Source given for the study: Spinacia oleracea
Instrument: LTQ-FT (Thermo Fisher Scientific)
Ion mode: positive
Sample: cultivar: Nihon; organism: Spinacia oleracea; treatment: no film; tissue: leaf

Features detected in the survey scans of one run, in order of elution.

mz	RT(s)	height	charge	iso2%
470.358	2055	9.1e3	-	-
1105.691	2055	9.0e3	-	-
539.599	2055	7.2e3	-	-
308.001	2057	1.6e4	-	-
795.418	2059	1.8e4	1	-
930.507	2059	1.3e4	1	-
812.444	2059	1.1e4	-	-
1382.072	2059	9.9e3	-	-
460.713	2059	8.9e3	-	-
368.577	2059	7.4e3	-	-
552.856	2061	1.3e4	-	-
394.900	2061	9.6e3	-	-
425.277	2061	8.6e3	-	-
460.718	2061	8.4e3	-	-
1276.673	2063	1.7e4	2	-
309.998	2063	1.5e4	-	-
394.891	2063	1.3e4	-	-
425.267	2063	1.3e4	-	-
1276.925	2065	1.9e4	2	-
552.842	2065	1.5e4	-	-
552.831	2065	1.2e4	-	-
448.246	2065	1.1e4	-	-
649.396	2065	8.6e3	-	-
781.439	2067	2.3e4	1	-
236.184	2067	2.2e4	-	-
502.585	2067	9.8e3	-	-
249.206	2067	7.4e3	-	-
405.207	2070	9.1e3	-	-
552.855	2072	1.3e4	-	-
470.358	2072	9.8e3	-	-
236.184	2074	2.3e4	-	-
789.748	2074	1.3e4	-	-
1105.631	2074	8.7e3	-	-
394.893	2076	1.1e4	-	-
614.276	2078	1.6e4	-	-
691.058	2078	1.4e4	-	-
460.711	2078	9.6e3	-	-
842.419	2080	1.3e4	1	-
502.589	2080	1.1e4	-	-
839.372	2080	9.0e3	-	-
789.773	2082	1.5e4	-	-
394.889	2082	1.2e4	-	-
921.393	2082	1.0e4	-	-
839.429	2082	7.7e3	1	-
541.613	2084	1.3e4	-	-
350.117	2088	2.7e4	1	-
827.398	2088	7.5e3	-	-
552.844	2090	1.4e4	-	-
460.705	2090	9.9e3	-	-
789.791	2092	1.1e4	-	-
382.030	2092	7.5e3	-	-
469.354	2096	2.6e4	-	-
614.272	2096	1.7e4	-	-
1105.665	2096	1.1e4	-	-
368.567	2096	7.4e3	-	-
691.056	2097	1.8e4	-	-
1237.691	2097	1.8e4	3	-
309.998	2097	1.3e4	-	-
614.291	2101	1.6e4	-	-
691.076	2101	1.6e4	-	-
552.863	2101	1.3e4	-	-
789.802	2101	1.3e4	-	-
394.905	2101	1.1e4	-	-
502.604	2101	1.0e4	-	-
425.284	2101	9.4e3	-	-
921.429	2101	9.1e3	-	-
378.030	2101	7.9e3	-	-
552.838	2105	1.3e4	-	-
236.184	2107	2.3e4	-	-
541.616	2107	1.2e4	-	-
681.146	2107	1.2e4	-	-
381.036	2111	1.3e4	-	-
691.037	2113	1.4e4	-	-
308.001	2113	1.4e4	-	-
614.258	2113	1.2e4	-	-
614.248	2117	1.5e4	-	-
691.025	2117	1.5e4	-	-
309.998	2117	1.4e4	-	-
552.825	2117	1.3e4	-	-
789.743	2117	1.1e4	-	-
502.571	2117	9.1e3	-	-
394.878	2117	8.7e3	-	-
921.360	2117	8.6e3	-	-
425.254	2117	8.0e3	-	-
552.851	2118	1.3e4	-	-
304.640	2118	8.0e3	-	-
551.353	2120	1.5e4	1	-
394.895	2120	1.0e4	-	-
502.593	2120	1.0e4	-	-
425.271	2120	9.2e3	-	-
460.710	2120	8.8e3	-	-
236.184	2124	2.2e4	-	-
607.266	2126	7.9e3	1	-
691.062	2128	1.7e4	-	-
552.856	2128	1.4e4	-	-
502.596	2128	1.0e4	-	-
490.294	2128	1.0e4	-	-
1382.080	2128	9.8e3	-	-
921.405	2130	9.8e3	-	-
1105.677	2130	9.4e3	-	-
614.267	2134	1.4e4	-	-
304.640	2136	8.4e3	-	-
614.290	2137	1.5e4	-	-
425.281	2137	9.4e3	-	-
378.030	2137	8.7e3	-	-
382.030	2137	8.7e3	-	-
376.033	2137	7.0e3	-	-
308.001	2139	1.5e4	-	-
309.998	2139	1.3e4	-	-
541.617	2139	9.9e3	-	-
818.904	2139	9.3e3	-	-
834.542	2141	9.0e3	-	-
394.889	2141	7.9e3	-	-
614.259	2143	1.4e4	-	-
552.833	2143	1.1e4	-	-
1105.642	2143	1.0e4	-	-
470.358	2143	9.1e3	-	-
394.884	2143	9.1e3	-	-
1104.709	2145	8.4e3	-	-
304.640	2145	8.0e3	-	-
394.908	2147	8.9e3	-	-
1259.159	2152	7.3e3	2	-
765.444	2154	1.5e4	1	-
552.854	2154	1.3e4	-	-
839.440	2154	8.8e3	-	-
394.885	2158	8.4e3	-	-
614.291	2160	1.4e4	-	-
236.184	2162	2.4e4	-	-
1461.432	2162	9.8e3	-	-
1455.424	2164	2.6e4	3	-
394.892	2164	1.2e4	-	-
460.707	2164	1.1e4	-	-
425.268	2164	1.0e4	-	-
1091.818	2166	2.7e4	-	-
1105.668	2166	1.1e4	-	-
189.017	2166	8.0e3	-	-
308.001	2168	1.7e4	-	-
617.421	2168	7.2e3	-	-
541.282	2170	1.8e4	-	-
740.524	2170	7.3e3	1	-
394.880	2172	1.1e4	-	-
394.899	2174	9.3e3	-	-
1132.743	2176	2.0e4	1	-
552.832	2176	1.8e4	-	-
1120.733	2176	1.7e4	1	-
425.260	2176	1.2e4	-	-
715.331	2176	1.0e4	-	-
1370.774	2178	2.7e4	1	-
1485.771	2178	2.6e4	1	40
225.796	2178	2.1e4	-	-
691.067	2178	2.1e4	-	-
699.358	2178	2.0e4	1	-
614.283	2178	1.8e4	-	-
552.859	2178	1.6e4	-	-
789.788	2178	1.6e4	-	-
1148.602	2178	1.4e4	2	-
809.368	2178	1.3e4	-	-
502.600	2178	1.2e4	-	-
338.693	2178	1.1e4	-	-
921.415	2178	1.1e4	-	-
425.279	2178	1.1e4	-	-
460.718	2178	8.8e3	-	-
747.429	2178	8.2e3	-	-
1026.488	2178	8.1e3	-	-
1335.737	2181	1.1e4	1	-
460.704	2181	1.0e4	-	-
368.565	2181	8.1e3	-	-
1103.706	2183	2.4e4	-	-
614.269	2183	2.2e4	-	-
691.052	2183	2.2e4	-	-
552.844	2183	1.7e4	-	-
308.001	2183	1.6e4	-	-
789.770	2183	1.6e4	-	-
921.391	2183	1.2e4	-	-
460.711	2183	1.1e4	-	-
425.272	2183	1.0e4	-	-
378.030	2183	8.7e3	-	-
404.697	2183	7.8e3	2	-
733.381	2183	7.3e3	1	-
841.406	2185	1.1e4	-	-
823.346	2185	7.9e3	-	-
691.030	2187	1.8e4	-	-
827.428	2187	1.6e4	1	-
425.256	2187	9.1e3	-	-
1238.029	2187	8.5e3	3	-
266.233	2189	1.6e4	1	-
614.246	2189	1.4e4	-	-
840.403	2191	2.4e4	-	-
249.206	2191	1.8e4	-	-
625.277	2191	7.2e3	-	-
552.852	2193	1.5e4	-	-
387.181	2197	2.1e4	1	-
551.854	2197	1.3e4	-	-
404.207	2197	1.2e4	-	-
621.355	2197	9.3e3	-	-
378.030	2197	7.4e3	-	-
791.387	2197	7.2e3	-	-
541.282	2199	2.3e4	-	-
381.036	2199	1.0e4	-	-
995.456	2199	1.0e4	-	-
766.206	2199	1.0e4	-	-
236.184	2201	2.3e4	-	-
691.031	2201	1.8e4	-	-
552.825	2201	1.3e4	-	-
460.689	2201	9.1e3	-	-
350.117	2203	2.4e4	-	-
614.258	2203	2.1e4	-	-
691.043	2203	1.9e4	-	-
552.834	2203	1.6e4	-	-
394.884	2203	1.4e4	-	-
502.574	2203	1.2e4	-	-
309.998	2205	1.7e4	-	-
394.874	2205	7.8e3	-	-
502.564	2205	7.5e3	-	-
425.245	2205	7.2e3	-	-
541.282	2211	2.1e4	-	-
308.001	2213	1.6e4	-	-
1053.561	2213	9.2e3	2	-
836.402	2213	7.9e3	-	-
1095.567	2214	2.1e4	1	-
1181.690	2214	9.7e3	-	-
376.033	2214	7.5e3	-	-
502.587	2216	1.8e4	-	-
1164.665	2216	1.2e4	-	-
736.413	2218	2.3e4	-	-
715.332	2218	1.2e4	-	-
425.253	2218	9.9e3	-	-
1026.488	2218	9.3e3	-	-
761.445	2218	9.1e3	-	-
515.312	2218	8.7e3	-	-
1054.407	2218	7.8e3	-	-
345.529	2218	7.3e3	-	-
225.797	2220	2.6e4	-	-
394.890	2220	2.6e4	-	-
699.358	2220	2.5e4	1	-
368.565	2220	2.0e4	-	-
338.693	2220	1.3e4	-	-
394.902	2220	1.2e4	-	-
766.403	2220	1.1e4	-	-
378.030	2220	9.5e3	-	-
425.278	2220	9.3e3	-	-
325.205	2220	8.3e3	-	-
1108.481	2220	7.8e3	-	-
269.791	2220	7.6e3	-	-
789.783	2222	2.5e4	-	-
1105.670	2222	2.0e4	-	-
460.711	2222	2.0e4	-	-
691.079	2222	2.0e4	-	-
308.001	2222	2.0e4	-	-
921.392	2222	1.9e4	-	-
253.089	2222	1.9e4	-	-
425.272	2222	1.8e4	-	-
1149.105	2222	1.7e4	2	-
614.292	2222	1.7e4	-	-
552.863	2222	1.7e4	-	-
789.804	2222	1.3e4	-	-
382.030	2222	1.3e4	-	-
368.569	2222	1.2e4	-	-
345.534	2222	1.1e4	-	-
368.576	2222	1.1e4	-	-
502.604	2222	1.0e4	-	-
327.692	2222	1.0e4	-	-
325.209	2222	1.0e4	-	-
394.885	2223	2.8e4	-	-
502.581	2223	2.8e4	-	-
1148.602	2223	2.6e4	1	-
425.264	2223	2.6e4	-	-
861.361	2223	2.5e4	1	-
1105.653	2223	2.4e4	-	-
921.377	2223	2.4e4	-	-
460.701	2223	2.4e4	-	-
368.560	2223	2.0e4	-	-
345.524	2223	1.3e4	-	-
311.995	2223	7.1e3	-	-
789.766	2225	2.5e4	-	-
394.894	2225	1.9e4	-	-
425.258	2225	1.5e4	-	-
460.695	2225	1.3e4	-	-
552.820	2225	7.7e3	-	-
1141.661	2230	9.9e3	-	-
502.592	2230	8.9e3	-	-
350.117	2232	2.4e4	-	-
963.048	2232	1.6e4	-	-
394.909	2232	9.7e3	-	-
1105.708	2232	7.1e3	-	-
541.282	2233	2.3e4	-	-
304.640	2233	8.1e3	-	-
236.184	2235	2.2e4	-	-
812.419	2235	1.3e4	-	-
470.358	2235	8.4e3	-	-
308.001	2241	1.3e4	-	-
425.256	2241	1.1e4	-	-
438.262	2241	8.3e3	-	-
691.022	2243	1.3e4	-	-
789.735	2243	1.0e4	-	-
963.548	2243	9.5e3	-	-
394.875	2243	8.6e3	-	-
502.566	2243	8.5e3	-	-
789.752	2245	1.4e4	-	-
921.373	2245	1.1e4	-	-
1105.637	2245	1.1e4	-	-
599.411	2246	1.6e4	1	-
381.036	2246	1.4e4	-	-
460.690	2246	8.3e3	-	-
552.846	2248	1.5e4	-	-
308.001	2248	1.4e4	-	-
1095.567	2248	9.5e3	1	-
1054.061	2248	8.1e3	-	-
469.280	2248	7.1e3	-	-
236.184	2252	2.5e4	-	-
691.037	2252	1.8e4	-	-
789.770	2256	1.4e4	-	-
921.394	2256	1.0e4	-	-
394.894	2256	9.8e3	-	-
426.262	2258	9.8e3	-	-
502.589	2258	9.7e3	-	-
311.995	2258	7.1e3	-	-
615.405	2260	2.2e4	1	-
614.283	2260	1.3e4	-	-
789.786	2260	1.3e4	-	-
552.858	2260	1.2e4	-	-
460.715	2260	7.2e3	-	-
350.117	2262	2.4e4	1	-
541.282	2264	2.6e4	-	-
249.206	2264	7.6e3	-	-
824.408	2268	2.0e4	1	-
309.998	2268	1.4e4	-	-
308.001	2268	1.2e4	-	-
614.246	2270	1.3e4	-	-
382.030	2270	8.3e3	-	-
236.184	2272	2.2e4	-	-
394.866	2272	8.8e3	-	-
502.553	2272	7.5e3	-	-
541.282	2274	2.2e4	-	-
614.235	2274	1.5e4	-	-
552.813	2274	1.3e4	-	-
502.561	2274	9.0e3	-	-
425.243	2274	8.4e3	-	-
470.358	2274	8.1e3	-	-
378.030	2274	7.9e3	-	-
394.871	2274	7.3e3	-	-
253.086	2279	7.7e3	-	-
236.184	2281	2.3e4	-	-
691.030	2281	2.1e4	-	-
614.252	2281	2.0e4	-	-
552.828	2281	1.7e4	-	-
789.743	2281	1.6e4	-	-
238.138	2281	1.4e4	-	-
394.881	2281	1.2e4	-	-
1105.627	2281	1.2e4	-	-
460.693	2281	1.1e4	-	-
368.555	2281	9.8e3	-	-
951.550	2282	2.2e4	1	-
308.001	2282	1.6e4	-	-
309.998	2282	1.3e4	-	-
1218.758	2282	9.3e3	1	-
1048.054	2282	8.5e3	2	-
1084.553	2282	7.9e3	-	-
158.762	2284	9.1e3	-	-
394.886	2286	1.0e4	-	-
691.052	2287	2.0e4	-	-
502.589	2287	1.2e4	-	-
921.393	2287	1.2e4	-	-
460.710	2287	1.0e4	-	-
541.616	2287	9.6e3	-	-
614.272	2289	1.8e4	-	-
552.846	2289	1.5e4	-	-
394.894	2289	1.2e4	-	-
1382.064	2289	1.1e4	-	-
425.269	2289	1.1e4	-	-
460.707	2289	9.2e3	-	-
368.568	2289	8.2e3	-	-
1431.119	2293	9.3e3	3	-
253.086	2293	7.2e3	-	-
188.019	2295	8.0e3	-	-
350.117	2297	2.5e4	-	-
236.184	2297	2.3e4	-	-
1073.841	2297	2.1e4	2	-
1073.591	2297	1.9e4	2	-
552.852	2297	9.8e3	-	-
1073.338	2297	8.7e3	-	-
614.263	2299	1.5e4	-	-
691.039	2299	1.5e4	-	-
552.835	2299	1.3e4	-	-
789.755	2299	1.1e4	-	-
460.700	2299	9.8e3	-	-
249.206	2299	7.2e3	-	-
368.560	2299	7.1e3	-	-
378.030	2303	8.4e3	1	-
696.418	2305	2.4e4	1	-
236.184	2305	2.4e4	-	-
691.066	2305	1.9e4	-	-
614.283	2305	1.9e4	-	-
552.858	2305	1.8e4	-	-
460.715	2305	1.3e4	-	-
394.899	2305	1.3e4	-	-
502.597	2305	1.2e4	-	-
425.276	2305	1.2e4	-	-
1105.685	2305	1.0e4	-	-
368.572	2305	8.2e3	-	-
